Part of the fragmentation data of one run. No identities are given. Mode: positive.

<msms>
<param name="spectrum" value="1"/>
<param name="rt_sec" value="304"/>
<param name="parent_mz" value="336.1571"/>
<mz_values>101.0632 135.0986 136.0433 136.0629 146.9766 148.0605 163.0751 165.0791 169.0601 194.0446 198.0722 203.0999 215.0560 233.0740 234.0643 267.0171 277.1209 292.1476 292.1779 293.1478 300.0196 313.8848</mz_values>
<intensity_values>9.9 10.5 10.5 9.3 9.0 9.6 9.9 10.5 9.0 9.6 10.8 11.1 9.6 70.3 22.3 9.6 10.5 100.0 10.5 13.3 9.3 9.9</intensity_values>
</msms>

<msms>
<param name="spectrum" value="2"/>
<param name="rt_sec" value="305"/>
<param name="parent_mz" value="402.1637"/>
<mz_values>96.0440 98.9826 139.0198 147.0323 157.1097 167.0137 174.0364 175.1206 183.0854 184.0427 212.1073 256.0629 273.0857 277.1167 298.8620 318.6544 320.7045 322.0355 344.6573 358.1499 371.2198 385.1075</mz_values>
<intensity_values>44.1 47.1 48.5 47.1 48.5 79.4 50.0 48.5 44.1 85.3 54.4 91.2 92.7 45.6 48.5 53.0 50.0 48.5 60.3 64.7 53.0 100.0</intensity_values>
</msms>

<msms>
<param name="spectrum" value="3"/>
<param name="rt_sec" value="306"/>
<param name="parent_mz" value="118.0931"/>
<mz_values>72.9373 102.0459 103.0396 107.0196 113.9768 114.0422</mz_values>
<intensity_values>42.5 27.7 51.1 76.6 100.0 68.1</intensity_values>
</msms>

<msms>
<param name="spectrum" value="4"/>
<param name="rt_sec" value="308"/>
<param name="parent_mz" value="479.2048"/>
<mz_values>128.0491 130.0624 158.0840 187.0923 187.1070 202.0993 208.9998 224.0606 225.1182 241.0884 254.0922 258.0974 288.0815 305.0894 333.1233 344.9871 358.0977 360.0209 385.0464 417.0594 417.1762 418.1562</mz_values>
<intensity_values>7.9 14.8 7.9 7.6 8.4 9.4 7.6 9.2 7.6 7.9 7.9 14.0 7.9 8.1 7.9 7.9 7.9 8.9 9.2 13.5 100.0 7.9</intensity_values>
</msms>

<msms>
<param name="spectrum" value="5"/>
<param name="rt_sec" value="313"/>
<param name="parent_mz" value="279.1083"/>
<mz_values>84.0440 126.0562 128.0682 135.9469 148.9921 149.0268 150.0247 153.9551 154.9651 158.9811 163.9763 176.9850 179.0020 194.9947 197.0090 201.0435 205.0175 218.0787 219.0274 219.0582 238.0482 279.1060</mz_values>
<intensity_values>9.9 12.2 10.1 12.4 12.6 71.4 11.8 44.5 14.3 12.4 16.4 100.0 23.9 15.5 16.6 13.2 16.8 17.9 12.4 41.6 12.2 34.0</intensity_values>
</msms>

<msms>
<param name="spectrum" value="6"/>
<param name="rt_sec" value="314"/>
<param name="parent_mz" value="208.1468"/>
<mz_values>80.0474 85.9642 93.0669 103.0566 107.0481 107.0592 107.0687 140.0360 143.0135 149.0102 149.0583 150.0641 150.9750 153.0530 165.9910 174.2182 182.9363 185.0689 188.0442 189.1058 193.0480 204.9388</mz_values>
<intensity_values>7.3 11.5 15.6 10.6 8.7 8.3 12.8 14.7 14.7 17.0 100.0 11.9 12.8 11.0 13.3 9.2 13.8 11.9 11.5 14.7 12.4 9.2</intensity_values>
</msms>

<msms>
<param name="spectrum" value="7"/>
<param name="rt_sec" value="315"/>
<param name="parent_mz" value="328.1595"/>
<mz_values>91.0538 91.0565 103.0500 105.0699 117.0677 120.0811 121.0858 132.0800 161.0728 166.0854 178.0864 198.0722 246.1150 264.1216 282.1302 286.1563 292.1202 293.1232 310.1268 310.1703 311.1352 326.1630</mz_values>
<intensity_values>8.6 6.3 4.7 10.5 4.6 17.0 4.4 16.6 8.7 23.3 12.5 4.6 7.7 39.8 7.2 4.7 55.6 13.9 100.0 4.8 9.9 13.3</intensity_values>
</msms>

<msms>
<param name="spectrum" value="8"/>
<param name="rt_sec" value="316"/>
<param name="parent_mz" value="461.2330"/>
<mz_values>85.0257 128.0786 129.0158 149.0719 157.0717 163.0947 187.1240 200.0869 213.1380 229.9465 230.0959 244.1285 252.0767 263.0793 280.0960 317.2023 318.1464 330.0125 347.9734 380.1418 417.2204 446.1736</mz_values>
<intensity_values>23.6 22.1 22.8 27.1 24.3 27.9 32.1 37.1 72.1 24.3 38.6 22.8 100.0 39.3 22.8 29.3 26.4 24.3 26.4 25.7 72.1 28.6</intensity_values>
</msms>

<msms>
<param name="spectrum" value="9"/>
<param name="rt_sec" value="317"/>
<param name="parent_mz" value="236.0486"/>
<mz_values>78.0373 90.0422 95.0498 105.0523 105.9501 116.0387 122.0613 125.0073 126.0544 128.0491 136.0744 136.0933 136.1047 136.9554 140.0378 146.0664 146.0845 159.0710 170.1207 176.9884 177.0687 192.0771</mz_values>
<intensity_values>23.7 22.1 31.3 26.0 25.2 24.4 22.1 57.3 24.4 40.5 71.0 25.2 34.4 50.4 25.2 100.0 43.5 22.9 26.0 67.9 24.4 23.7</intensity_values>
</msms>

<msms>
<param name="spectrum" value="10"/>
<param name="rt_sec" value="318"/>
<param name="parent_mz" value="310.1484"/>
<mz_values>89.0388 91.0561 117.0468 117.0566 130.0504 131.0501 146.0649 162.0555 162.0710 163.0625 164.0654 179.0798 212.0605 214.7597 216.0685 221.0438 232.0964 245.0910 264.1213 292.1174 292.1307 308.1674</mz_values>
<intensity_values>25.6 22.4 31.5 35.6 28.8 22.8 27.4 99.6 36.1 100.0 38.4 33.3 17.8 17.8 27.4 16.9 22.4 20.5 21.0 30.6 36.5 17.3</intensity_values>
</msms>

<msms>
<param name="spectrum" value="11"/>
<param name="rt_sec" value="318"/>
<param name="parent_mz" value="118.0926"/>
<mz_values>81.0862 99.9337 102.0443 113.9637 114.0275</mz_values>
<intensity_values>27.1 35.4 64.6 60.4 100.0</intensity_values>
</msms>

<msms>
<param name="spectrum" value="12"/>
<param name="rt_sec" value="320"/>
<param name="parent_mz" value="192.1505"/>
<mz_values>78.0535 84.9693 89.0364 89.0471 90.0432 91.0503 103.0520 105.0716 106.0733 107.0497 107.0639 107.0750 128.9549 133.0658 134.0642 135.0465 136.0486 139.0306 165.0752 166.0403 175.1064 192.1514</mz_values>
<intensity_values>6.6 6.4 16.0 7.1 10.6 7.1 6.6 63.5 19.3 32.9 7.8 5.9 7.8 100.0 11.8 56.0 6.4 6.4 6.6 9.6 5.6 7.1</intensity_values>
</msms>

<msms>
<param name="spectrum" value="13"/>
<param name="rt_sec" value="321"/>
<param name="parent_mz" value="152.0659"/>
<mz_values>76.0073 110.0946 129.0419 129.0506 130.8340 135.0304</mz_values>
<intensity_values>19.2 37.2 24.4 39.7 23.1 100.0</intensity_values>
</msms>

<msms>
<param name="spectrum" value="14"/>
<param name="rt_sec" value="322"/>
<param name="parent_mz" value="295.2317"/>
<mz_values>84.0405 97.0759 123.0137 152.0564 152.0719 152.0849 153.0419 160.0901 167.1191 170.1147 181.1476 185.0939 193.1075 207.1130 212.0201 215.1086 232.0148 236.1795 258.0817 278.0539 278.1777 293.1480</mz_values>
<intensity_values>17.7 9.6 10.4 100.0 36.1 18.3 29.9 11.5 9.9 11.3 10.1 11.0 9.9 14.6 12.1 13.8 9.9 37.7 13.0 14.1 25.6 11.0</intensity_values>
</msms>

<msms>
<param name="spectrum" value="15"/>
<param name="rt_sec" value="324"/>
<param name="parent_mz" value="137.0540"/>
<mz_values>70.8902 80.0639 91.0503 91.1204 110.0352 110.0577 119.0377</mz_values>
<intensity_values>50.0 100.0 96.4 67.8 85.7 100.0 64.3</intensity_values>
</msms>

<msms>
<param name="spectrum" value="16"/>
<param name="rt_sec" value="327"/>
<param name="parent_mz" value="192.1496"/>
<mz_values>79.0519 79.0566 80.0570 89.0412 90.0405 90.0455 90.9028 94.0412 103.0529 104.0583 105.0703 106.0732 107.0493 107.0594 118.0418 118.0842 123.1003 133.0656 134.0696 135.0428 135.0594 176.0679</mz_values>
<intensity_values>5.9 7.0 6.4 15.6 6.0 6.1 5.7 3.1 10.5 7.0 58.9 6.9 12.1 8.1 9.7 3.3 3.3 100.0 17.3 44.6 6.9 3.2</intensity_values>
</msms>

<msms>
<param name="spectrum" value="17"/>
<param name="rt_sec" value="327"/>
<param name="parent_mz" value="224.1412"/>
<mz_values>77.0384 90.0444 91.0533 93.0717 93.0802 97.0246 101.0155 103.0629 107.0481 109.0642 116.0734 119.0377 119.0536 120.0587 121.0661 132.0807 163.0415 165.0534 166.0631 186.9332 189.0616 205.1009</mz_values>
<intensity_values>8.2 12.6 38.2 38.0 11.9 8.6 7.7 8.4 7.7 7.2 6.8 13.0 40.8 7.9 37.5 18.2 19.3 100.0 8.9 7.2 7.9 7.9</intensity_values>
</msms>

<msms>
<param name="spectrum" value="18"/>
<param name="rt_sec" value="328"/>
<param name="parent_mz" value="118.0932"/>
<mz_values>77.0425 90.9495 95.0190 103.0535 105.0366 109.0850 113.9621</mz_values>
<intensity_values>42.5 81.8 42.5 75.8 100.0 42.5 94.0</intensity_values>
</msms>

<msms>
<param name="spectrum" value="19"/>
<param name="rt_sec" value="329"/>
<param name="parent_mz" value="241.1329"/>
<mz_values>82.0672 93.0696 106.0652 117.0619 117.0728 118.0632 119.0677 132.0807 132.0907 134.0974 144.0803 145.0722 145.0869 147.0842 151.1214 159.9691 161.1086 162.0916 178.0864 179.0894 206.0777 227.1036</mz_values>
<intensity_values>12.2 13.8 15.5 17.8 13.4 17.6 13.2 28.9 15.1 58.5 56.0 17.2 11.5 12.4 12.4 12.6 100.0 23.5 52.4 13.8 11.3 13.2</intensity_values>
</msms>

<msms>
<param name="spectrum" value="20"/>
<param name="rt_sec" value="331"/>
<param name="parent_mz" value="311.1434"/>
<mz_values>84.0426 91.0579 95.0452 96.0530 102.0521 113.0764 117.0800 119.0473 123.0415 130.0499 136.0761 149.0382 164.0697 165.0532 166.0581 182.0799 184.0831 202.0945 222.0213 254.1117 268.9843 294.0938</mz_values>
<intensity_values>16.4 13.2 13.2 11.3 11.6 9.7 10.1 13.5 30.2 18.2 45.3 11.6 10.1 100.0 18.2 64.8 11.3 23.3 10.4 12.0 12.0 14.5</intensity_values>
</msms>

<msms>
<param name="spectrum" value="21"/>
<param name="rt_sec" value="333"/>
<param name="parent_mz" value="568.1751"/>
<mz_values>112.0192 142.0321 170.0269 177.0328 201.0977 231.0474 231.0630 234.9943 242.0664 243.0402 245.0524 265.0474 306.0760 310.8680 324.1349 404.1501 421.0872 474.0817 550.1297 551.1257 551.1540 552.1242</mz_values>
<intensity_values>7.7 10.4 13.2 53.4 7.5 31.1 10.6 8.5 18.2 18.2 7.9 8.1 13.5 7.2 7.9 9.3 41.8 9.3 100.0 16.6 8.7 12.0</intensity_values>
</msms>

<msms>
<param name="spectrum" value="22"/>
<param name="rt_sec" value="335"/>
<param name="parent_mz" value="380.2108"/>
<mz_values>88.0230 89.0255 107.0647 127.0291 134.0271 146.0094 149.0712 173.0724 221.0941 233.0443 247.1047 250.1205 250.1738 251.1303 265.1243 276.1720 320.9238 337.9942 359.1443 362.1732 362.2254 364.0463</mz_values>
<intensity_values>7.9 4.5 5.8 7.7 8.9 4.6 6.4 6.3 5.7 4.9 6.4 100.0 7.2 10.4 5.0 4.9 4.6 4.5 4.6 30.4 5.3 4.5</intensity_values>
</msms>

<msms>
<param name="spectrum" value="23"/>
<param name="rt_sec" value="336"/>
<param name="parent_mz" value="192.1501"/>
<mz_values>85.0279 89.0377 90.0463 91.0481 91.0569 103.0558 103.0669 104.9450 105.0705 105.0945 106.0714 107.0475 107.0575 110.0606 118.0387 122.0366 133.0652 134.0579 134.0692 134.0782 135.0456 135.0587</mz_values>
<intensity_values>3.2 10.9 16.2 4.5 4.4 16.1 4.8 3.7 100.0 4.0 7.3 9.5 3.7 3.8 6.3 8.1 96.4 4.4 11.6 2.9 19.2 4.5</intensity_values>
</msms>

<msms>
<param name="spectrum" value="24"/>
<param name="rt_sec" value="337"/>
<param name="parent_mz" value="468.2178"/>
<mz_values>102.0528 130.0652 146.0871 158.0625 162.1034 175.0869 185.0707 191.0813 194.0916 203.1461 242.1012 248.1123 282.1056 317.1123 345.0923 366.0728 381.1782 392.9902 424.2007 449.1888 450.1703 466.1310</mz_values>
<intensity_values>28.1 37.2 17.3 91.3 32.1 100.0 55.6 21.4 29.1 23.5 39.8 26.0 21.4 18.9 17.3 27.6 19.4 17.9 17.9 17.3 30.1 31.6</intensity_values>
</msms>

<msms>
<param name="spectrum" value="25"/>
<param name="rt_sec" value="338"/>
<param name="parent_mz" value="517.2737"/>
<mz_values>121.0762 186.1005 187.0890 232.1089 233.0899 233.1108 250.1187 251.1192 251.1368 252.1233</mz_values>
<intensity_values>32.6 5.0 5.2 17.7 6.7 4.9 100.0 11.8 2.1 2.5</intensity_values>
</msms>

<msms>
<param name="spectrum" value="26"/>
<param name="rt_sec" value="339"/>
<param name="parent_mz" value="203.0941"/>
<mz_values>73.0420 84.9577 99.0435 100.0393 113.9621 116.0321 118.0826 123.0595 124.0816 126.0991 130.9811 134.9776 142.0704 142.0850 160.0940 163.0946 176.9750 178.1152 179.0214 185.0585 186.1116 201.0977</mz_values>
<intensity_values>38.4 100.0 30.2 32.6 40.7 31.4 55.8 40.7 74.4 45.3 29.1 34.9 32.6 41.9 39.5 34.9 60.5 30.2 36.0 37.2 39.5 32.6</intensity_values>
</msms>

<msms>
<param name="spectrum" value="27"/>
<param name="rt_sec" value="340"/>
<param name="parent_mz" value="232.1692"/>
<mz_values>85.0284 86.0301 144.1029 173.0808</mz_values>
<intensity_values>100.0 7.6 7.8 29.2</intensity_values>
</msms>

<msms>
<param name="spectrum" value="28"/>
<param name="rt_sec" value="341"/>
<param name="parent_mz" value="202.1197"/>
<mz_values>91.0532 97.0834 104.0533 105.0570 114.0651 114.9841 121.0790 124.0856 126.1318 129.0714 131.9711 136.9536 144.0460 147.0601 148.9855 152.0698 159.9700 164.1050 166.0837 171.1044 176.9831 177.9845</mz_values>
<intensity_values>57.1 55.4 94.6 100.0 48.2 48.2 44.7 53.6 50.0 55.4 55.4 83.9 50.0 60.7 94.6 66.1 50.0 50.0 58.9 53.6 87.5 48.2</intensity_values>
</msms>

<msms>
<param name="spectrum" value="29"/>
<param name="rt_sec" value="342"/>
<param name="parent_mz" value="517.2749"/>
<mz_values>84.0468 121.0765 122.0715 130.0487 186.0959 187.0844 187.1009 232.1072 233.0925 233.1155 250.1183 251.1198 251.1434 401.1751</mz_values>
<intensity_values>2.5 33.7 2.5 4.6 3.4 6.2 2.3 35.3 7.5 3.5 100.0 4.4 2.4 2.2</intensity_values>
</msms>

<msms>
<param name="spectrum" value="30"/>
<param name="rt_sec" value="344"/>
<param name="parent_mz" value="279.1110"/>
<mz_values>118.9427 132.9940 136.9508 149.0232 153.9520 154.9654 158.9751 162.9663 173.0443 173.0535 176.9842 177.0009 177.9936 178.9992 194.9942 195.9979 201.0413 202.9998 205.0150 219.0595 236.0362 238.0482</mz_values>
<intensity_values>20.1 11.9 16.0 100.0 16.4 9.8 10.3 9.3 9.3 9.1 57.0 9.8 10.3 21.4 13.5 10.3 10.3 13.5 11.8 28.7 16.8 13.2</intensity_values>
</msms>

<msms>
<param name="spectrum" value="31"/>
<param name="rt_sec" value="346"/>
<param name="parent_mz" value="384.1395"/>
<mz_values>136.0631 148.0612 162.0776 163.0816 188.0568 188.0696 192.0518 206.0671 234.0635 252.0726 253.0761</mz_values>
<intensity_values>7.4 6.7 26.7 3.0 18.1 2.8 12.2 4.6 5.3 100.0 8.6</intensity_values>
</msms>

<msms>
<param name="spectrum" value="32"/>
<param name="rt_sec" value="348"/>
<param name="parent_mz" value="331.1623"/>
<mz_values>84.0441 130.0514 130.0643 132.0784 140.0559 142.0531 142.0673 157.0770 158.0647 159.0917 159.1034 170.0611 185.0723 186.0733 186.1184 194.1193 282.0696 284.9178 289.1191 296.1555 299.1029 316.1328</mz_values>
<intensity_values>31.8 68.8 52.2 57.3 21.0 33.1 42.7 37.6 21.0 100.0 56.1 28.0 59.2 26.8 27.4 21.0 21.0 21.0 22.9 22.9 36.9 45.2</intensity_values>
</msms>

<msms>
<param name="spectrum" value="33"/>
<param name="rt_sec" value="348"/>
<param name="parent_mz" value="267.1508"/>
<mz_values>84.0445 91.0536 93.0695 103.0545 121.0649 122.0682 130.0501 130.0656 138.0915 221.1288 250.1081 251.1093</mz_values>
<intensity_values>15.5 7.8 5.9 15.4 100.0 10.3 24.5 3.1 16.0 12.0 32.9 8.3</intensity_values>
</msms>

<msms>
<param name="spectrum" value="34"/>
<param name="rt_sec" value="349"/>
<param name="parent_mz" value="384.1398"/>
<mz_values>136.0618 148.0607 162.0773 188.0568 192.0509 193.0519 206.0659 234.0624 252.0729 252.1108 253.0775</mz_values>
<intensity_values>8.6 6.9 25.5 13.4 13.0 2.1 4.6 5.3 100.0 3.0 10.2</intensity_values>
</msms>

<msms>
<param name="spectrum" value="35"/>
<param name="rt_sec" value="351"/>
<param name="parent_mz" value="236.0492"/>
<mz_values>91.0517 97.0070 108.0463 111.0217 122.0934 125.0023 125.0150 128.0664 135.9683 135.9772 141.0723 148.1123 149.0756 151.9773 164.9926 173.1288 176.9817 177.0548 179.0703 193.0380 206.0887 208.0978</mz_values>
<intensity_values>30.4 55.7 43.5 27.0 26.1 93.1 26.1 28.7 34.8 26.1 26.1 53.9 26.1 26.1 35.6 31.3 63.5 81.7 100.0 52.2 27.0 29.6</intensity_values>
</msms>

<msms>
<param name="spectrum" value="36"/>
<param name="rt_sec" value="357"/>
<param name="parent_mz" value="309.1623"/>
<mz_values>116.0734 138.1133 147.0991 148.0754 148.1071 149.0176 153.0416 167.0795 170.0308 177.9864 194.0702 195.0888 205.0984 209.0993 210.0944 220.0344 223.0763 225.0998 239.1409 258.8598 261.0744 286.8797</mz_values>
<intensity_values>26.4 28.2 29.1 25.5 30.0 30.0 29.1 26.4 25.5 47.3 27.3 28.2 100.0 28.2 28.2 30.0 29.1 32.7 27.3 50.9 29.1 30.9</intensity_values>
</msms>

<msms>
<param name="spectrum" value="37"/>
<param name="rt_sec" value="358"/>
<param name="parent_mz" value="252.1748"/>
<mz_values>91.0356 91.0543 91.0634 118.0742 120.0839 130.0489 133.0609 144.0626 147.0748 156.9773 161.0619 162.0922 166.0890 175.0811 179.0726 193.0871 194.0907 194.9434 212.9512 215.1165 228.1070 241.0860</mz_values>
<intensity_values>12.9 37.7 16.7 11.6 33.0 11.2 17.3 10.9 31.6 12.2 12.9 19.7 27.5 34.4 11.2 100.0 17.3 11.2 16.3 12.2 11.6 11.6</intensity_values>
</msms>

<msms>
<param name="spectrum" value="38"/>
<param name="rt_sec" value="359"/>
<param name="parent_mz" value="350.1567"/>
<mz_values>84.0442 103.0562 130.0476 130.0667 131.0530 131.0725 142.0631 144.0432 158.0588 159.0669 160.0763 161.0833 175.0875 176.0682 186.0555 203.0802 204.0651 204.0827 205.0697 221.0938 287.1003 304.1293</mz_values>
<intensity_values>12.4 17.9 19.9 38.4 16.4 10.2 9.2 9.5 25.8 10.3 18.1 8.6 27.9 15.6 13.7 37.9 100.0 15.6 30.6 24.0 8.6 9.7</intensity_values>
</msms>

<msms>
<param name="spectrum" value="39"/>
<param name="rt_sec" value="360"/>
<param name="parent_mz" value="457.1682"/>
<mz_values>84.0461 84.0645 140.0173 166.0307 167.0383 182.0326 184.0729 208.0427 208.0639 225.0684 269.0571 311.0645 312.0709 328.0949 328.1145 329.0870 329.1020 329.1274 330.0836 371.2905 382.1093 383.1092</mz_values>
<intensity_values>9.4 9.2 40.1 55.1 9.9 16.1 9.0 22.3 9.8 17.7 6.7 21.5 19.9 100.0 26.8 7.1 8.0 9.8 8.5 6.9 48.8 17.9</intensity_values>
</msms>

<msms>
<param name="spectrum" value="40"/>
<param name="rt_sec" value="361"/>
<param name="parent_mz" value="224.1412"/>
<mz_values>77.0384 79.0545 90.0451 91.0538 93.0693 93.0764 93.0793 103.0526 117.0676 119.0505 120.0821 121.0635 122.0671 136.0497 163.0757 164.0830 165.0556 166.0599 166.0874 166.1093 180.0798 222.1399</mz_values>
<intensity_values>16.2 14.9 8.4 100.0 44.8 23.6 16.2 17.8 12.8 22.0 21.2 24.3 13.4 12.3 27.5 11.8 63.6 13.6 14.9 8.4 9.2 12.8</intensity_values>
</msms>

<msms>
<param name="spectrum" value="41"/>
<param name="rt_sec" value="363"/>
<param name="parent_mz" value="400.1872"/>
<mz_values>116.0684 135.0559 135.0754 143.0409 150.0646 151.0847 169.0740 205.0965 223.0260 246.0807 252.0902 260.0711 264.0927 264.1012 265.1044 271.1175 271.1352 280.1318 286.1127 290.9023 294.1247 298.0712</mz_values>
<intensity_values>14.1 49.9 10.3 10.3 16.6 11.3 12.5 11.0 10.3 16.0 11.6 10.3 100.0 81.8 14.1 15.4 11.0 13.5 11.0 11.9 15.4 11.0</intensity_values>
</msms>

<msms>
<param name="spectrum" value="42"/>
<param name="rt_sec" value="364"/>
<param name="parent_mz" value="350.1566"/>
<mz_values>103.0546 130.0622 130.0743 132.0784 144.0784 151.0690 159.0665 160.0699 189.1142 193.0979 203.0826 204.0671 204.0868 205.0738 258.1147 261.1140 300.1230 302.0913 316.0908 332.1109 332.1282 332.1671</mz_values>
<intensity_values>59.3 25.9 17.1 31.0 44.4 17.1 24.5 20.4 25.9 19.9 26.9 100.0 31.5 39.8 16.7 17.1 16.2 16.2 17.6 53.2 40.7 31.5</intensity_values>
</msms>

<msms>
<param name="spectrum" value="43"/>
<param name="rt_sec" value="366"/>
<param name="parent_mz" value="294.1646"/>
<mz_values>83.0591 101.0678 103.0518 104.0567 111.0153 120.0822 120.0922 134.0880 141.0977 145.0767 166.0863 172.0629 175.1307 186.0928 210.0678 224.0995 231.1123 231.1288 232.0996 245.1005 250.0551 276.1297</mz_values>
<intensity_values>19.6 18.6 57.8 18.1 17.6 81.9 33.2 16.6 16.1 16.1 100.0 17.6 18.6 16.6 16.6 16.6 88.4 40.2 29.2 18.1 19.1 75.9</intensity_values>
</msms>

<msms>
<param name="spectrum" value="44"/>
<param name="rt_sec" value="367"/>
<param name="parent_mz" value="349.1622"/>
<mz_values>91.0532 95.0116 104.9550 110.0729 136.0638 143.0592 146.0571 146.0673 160.0436 184.1308 204.0543 220.1139 220.9960 230.0927 232.1407 233.2546 252.1170 269.0721 276.0929 277.0351 284.8944 313.1176</mz_values>
<intensity_values>26.3 31.6 29.0 44.7 70.2 29.8 71.0 48.2 26.3 29.0 26.3 27.2 25.4 39.5 25.4 29.0 29.0 32.4 100.0 33.3 25.4 28.1</intensity_values>
</msms>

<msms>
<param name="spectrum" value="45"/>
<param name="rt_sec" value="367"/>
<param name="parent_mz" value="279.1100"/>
<mz_values>84.0443 125.9596 128.0674 134.9731 136.0763 148.9983 149.0135 149.0228 153.9571 154.9565 158.9714 173.0551 176.9857 179.0101 183.0365 193.0969 194.9957 199.9856 200.0683 202.9950 219.0591 236.0347</mz_values>
<intensity_values>17.4 17.4 13.0 17.4 20.2 13.4 21.4 100.0 30.1 19.6 19.9 23.9 73.6 17.4 16.1 29.5 50.9 13.4 19.9 12.7 58.0 27.6</intensity_values>
</msms>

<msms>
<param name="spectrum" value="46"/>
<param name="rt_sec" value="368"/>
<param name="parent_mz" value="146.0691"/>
<mz_values>88.9576 89.0392 90.0465 91.0540 92.0595 103.0543 107.9496 115.0544 116.0618 117.0586 117.0759 118.0645 118.0851 119.0681 120.0473 127.0791 128.0502 141.0595 142.0619 143.0737 143.0962 144.0803</mz_values>
<intensity_values>2.4 33.4 12.0 52.3 7.1 5.2 2.4 12.2 4.4 33.1 7.3 100.0 10.4 3.1 3.4 2.7 6.5 3.0 3.9 20.0 3.9 67.7</intensity_values>
</msms>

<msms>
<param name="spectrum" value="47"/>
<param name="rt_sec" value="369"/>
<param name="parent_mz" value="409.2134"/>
<mz_values>118.0649 132.0811 143.0723 144.0803 146.0602 147.0621 159.0920 170.0596 188.0708 189.0735 205.0971 206.1004</mz_values>
<intensity_values>7.5 3.2 3.0 11.4 43.3 4.7 7.9 5.6 100.0 12.3 53.8 6.5</intensity_values>
</msms>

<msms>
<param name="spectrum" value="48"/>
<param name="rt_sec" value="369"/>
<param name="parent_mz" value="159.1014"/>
<mz_values>89.0389 90.0455 96.0454 97.0261 97.8633 102.0536 103.0566 115.0538 116.0585 117.0609 130.0647 132.0807 133.0843 140.0606 142.0467 142.0638 142.0776 143.0671 143.0773 144.0589 144.0846 157.1134</mz_values>
<intensity_values>38.7 13.0 4.1 4.3 4.6 4.3 4.6 32.1 6.7 20.4 38.0 100.0 16.8 7.5 4.3 28.1 10.7 12.2 13.4 4.1 4.2 4.2</intensity_values>
</msms>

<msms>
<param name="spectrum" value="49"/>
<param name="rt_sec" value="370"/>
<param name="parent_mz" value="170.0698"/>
<mz_values>88.0259 89.0370 90.0449 97.0879 114.1092 115.0555 115.0654 116.0544 117.9561 119.0293 120.9560 125.8637 127.0826 134.0579 141.0551 142.0666 142.0850 162.9031 163.0281 168.0266</mz_values>
<intensity_values>10.5 7.3 17.1 9.1 4.9 100.0 25.1 27.2 4.9 5.9 9.8 6.6 10.5 11.2 17.8 42.2 9.4 5.2 5.6 8.7</intensity_values>
</msms>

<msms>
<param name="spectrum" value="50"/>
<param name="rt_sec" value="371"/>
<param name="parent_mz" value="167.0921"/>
<mz_values>75.9419 91.0386 91.0575 98.9871 107.0639 108.0696 115.0547 116.0503 118.0361 120.0402 120.0704 125.8397 132.0836 135.0555 135.0932 136.0665 150.0697 152.0565 165.0023</mz_values>
<intensity_values>8.3 18.1 18.1 14.0 13.5 33.2 15.0 11.9 34.2 12.4 10.9 8.3 8.3 100.0 6.7 9.8 16.6 12.4 17.6</intensity_values>
</msms>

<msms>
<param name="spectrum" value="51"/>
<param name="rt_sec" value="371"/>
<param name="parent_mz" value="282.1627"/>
<mz_values>83.0596 106.0651 116.0707 125.0701 135.0916 145.0878 149.0279 149.0837 159.0918 177.1018 178.1055 181.0990 198.0420 198.1201 204.1133 220.0617 223.0710 240.1339 241.1355 264.1294 280.0857 280.0975</mz_values>
<intensity_values>4.2 3.3 7.1 12.1 30.2 2.9 6.9 2.9 2.8 100.0 14.8 3.1 3.0 3.2 7.0 3.9 2.9 59.4 6.1 3.6 3.0 3.2</intensity_values>
</msms>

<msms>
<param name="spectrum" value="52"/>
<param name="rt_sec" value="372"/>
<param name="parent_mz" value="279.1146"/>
<mz_values>108.9574 121.0312 122.0613 123.0631 129.0657 129.0686 135.9442 149.0231 150.0596 153.9549 176.9846 177.1013 178.9969 194.9937 196.0010 201.0655 202.9987 219.0539 220.0540 232.1080 238.0467 240.1340</mz_values>
<intensity_values>14.9 14.9 14.7 14.2 21.0 28.4 17.0 100.0 16.7 33.2 95.0 39.0 29.4 51.4 17.2 15.2 29.6 30.6 18.7 14.2 33.2 33.2</intensity_values>
</msms>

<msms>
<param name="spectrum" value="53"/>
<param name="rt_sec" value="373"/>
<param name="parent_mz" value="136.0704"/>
<mz_values>79.0548 87.0834 91.0517 92.0228 94.0352 96.0965 106.0289 114.0601 118.0672 119.0344 119.0477 132.9577</mz_values>
<intensity_values>29.0 16.1 53.7 34.4 23.6 34.4 24.7 12.9 54.8 100.0 32.2 32.2</intensity_values>
</msms>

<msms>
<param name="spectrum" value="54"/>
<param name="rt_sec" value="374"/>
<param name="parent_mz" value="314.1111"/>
<mz_values>118.0010 121.0537 136.0605 139.0324 146.0593 156.0790 164.0500 168.0604 170.0827 172.0167 188.0714 211.9267 227.1185 243.0294 243.1082 248.0862 249.2062 269.0922 272.9986 278.1267 285.0960 312.1946</mz_values>
<intensity_values>16.9 16.9 100.0 16.9 29.7 17.4 16.3 16.9 17.4 18.0 19.8 18.0 20.9 16.9 23.8 17.4 18.0 16.9 17.4 18.6 18.0 17.4</intensity_values>
</msms>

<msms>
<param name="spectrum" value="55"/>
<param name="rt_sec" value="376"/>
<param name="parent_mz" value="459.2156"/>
<mz_values>121.0756 130.0501 134.0579 162.0518 225.1205 241.0847 266.1197 277.0784 279.1667 330.1598 350.1341 350.1842 374.1280 374.1517 375.1386 386.1057 404.1441 422.1613 423.1577 440.1711 441.1777 442.1519</mz_values>
<intensity_values>22.8 31.0 24.0 49.4 22.8 38.6 23.4 24.0 22.8 29.1 96.8 24.7 31.0 48.7 25.3 26.0 26.6 66.5 31.0 24.0 100.0 29.1</intensity_values>
</msms>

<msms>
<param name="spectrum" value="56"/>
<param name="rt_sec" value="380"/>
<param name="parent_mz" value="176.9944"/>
<mz_values>73.9382 84.9566 91.0561 95.0533 131.0284 134.9723 135.9451 136.9339 137.0390 148.9896 152.1056 160.0552</mz_values>
<intensity_values>26.0 19.2 30.8 30.8 16.3 28.9 31.7 22.1 100.0 23.1 26.9 26.9</intensity_values>
</msms>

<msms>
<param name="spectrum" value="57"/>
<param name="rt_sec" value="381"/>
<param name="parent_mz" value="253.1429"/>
<mz_values>91.0537 105.0711 107.0494 107.0718 113.0520 117.0766 119.0844 120.0799 127.0377 133.0795 149.0952 191.0806 193.0828 193.0935 194.0944 195.0759 198.0872 217.1420 221.0188 234.1087 235.1475 242.9507</mz_values>
<intensity_values>96.6 37.8 47.1 27.7 26.9 27.7 40.3 52.9 26.9 42.8 40.3 35.3 100.0 78.2 65.5 28.6 26.9 34.4 32.8 28.6 27.7 26.9</intensity_values>
</msms>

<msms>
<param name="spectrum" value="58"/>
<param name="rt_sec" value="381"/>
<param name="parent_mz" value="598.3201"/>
<mz_values>110.0719 166.0935 181.1064 188.0924 209.1040 223.1522 244.1165 256.0431 259.0797 308.1102 310.1477 311.1649 320.1399 324.1872 338.1376 338.1520 340.1534 359.0165 394.0804 466.9126 472.1004 527.9192</mz_values>
<intensity_values>100.0 16.8 17.7 14.7 17.7 18.3 9.7 10.3 10.9 9.7 13.6 9.4 9.7 9.7 17.1 24.8 9.7 9.4 10.3 9.7 10.3 9.4</intensity_values>
</msms>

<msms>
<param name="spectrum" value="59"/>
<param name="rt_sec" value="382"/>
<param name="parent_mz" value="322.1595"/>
<mz_values>104.0552 106.0667 107.0512 122.0765 133.0831 136.0736 137.0720 146.0623 158.0609 161.0289 176.0683 176.0800 188.0718 193.0990 194.1043 200.1133 212.1050 215.9076 256.9032 266.1097 303.1299 320.1426</mz_values>
<intensity_values>20.0 18.9 17.7 17.7 18.9 17.7 33.2 63.4 18.3 17.7 27.4 17.7 100.0 25.1 22.3 17.7 18.3 17.7 30.3 18.3 20.6 19.4</intensity_values>
</msms>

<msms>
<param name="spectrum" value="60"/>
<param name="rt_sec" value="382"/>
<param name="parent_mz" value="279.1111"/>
<mz_values>92.0573 114.9818 120.0837 122.0573 129.0662 148.9894 149.0237 153.9561 154.0755 176.9836 177.0003 178.9987 183.0311 201.0424 201.0522 205.0110 216.1110 219.0570 231.0876 232.1088 235.1052 266.9026</mz_values>
<intensity_values>12.1 11.0 21.7 16.8 12.1 24.8 100.0 26.2 12.1 68.5 11.0 19.5 11.4 13.2 13.4 9.8 15.9 52.6 12.8 11.6 11.9 10.7</intensity_values>
</msms>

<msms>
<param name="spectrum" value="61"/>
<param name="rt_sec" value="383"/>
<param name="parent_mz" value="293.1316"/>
<mz_values>84.0430 91.0514 91.0598 95.0609 110.0791 119.0496 120.0808 130.0472 130.0646 130.0778 136.0742 165.0516 173.0695 182.0788 182.0890 220.1230 237.1188 246.1153 247.1120 249.9583 270.9260 279.1309</mz_values>
<intensity_values>34.7 22.0 13.8 21.7 9.5 30.4 9.5 9.3 15.9 14.8 100.0 28.3 15.3 28.3 14.6 10.1 9.8 10.1 37.8 9.3 10.1 9.3</intensity_values>
</msms>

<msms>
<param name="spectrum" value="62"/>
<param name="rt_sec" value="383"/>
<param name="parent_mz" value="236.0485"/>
<mz_values>79.0853 92.0507 97.0065 105.0670 106.0699 106.9889 110.0223 124.0764 125.0038 130.0035 137.0736 152.0676 153.0728 170.0816 171.0836 174.1273 176.9869 189.1036 191.0939 193.0291 206.0996 218.0995</mz_values>
<intensity_values>17.7 28.1 19.8 31.8 16.7 25.0 17.2 41.7 21.9 18.8 18.8 85.4 21.4 100.0 24.5 19.3 33.9 17.2 20.8 72.9 18.2 18.2</intensity_values>
</msms>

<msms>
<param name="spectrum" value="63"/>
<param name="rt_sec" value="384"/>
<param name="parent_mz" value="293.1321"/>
<mz_values>84.0503 86.0976 91.0530 136.0744 148.9915 149.0326 149.1055 166.0659 167.1182 182.0809 191.1204 201.0673 212.1474 229.0976 239.9962 246.1706 247.1072 248.1022 254.1549 254.1590 274.1481 277.1203</mz_values>
<intensity_values>34.2 29.9 30.5 64.0 34.2 20.1 51.2 18.9 34.2 100.0 65.9 23.8 19.5 20.1 18.9 34.2 24.4 24.4 46.3 34.2 18.9 32.3</intensity_values>
</msms>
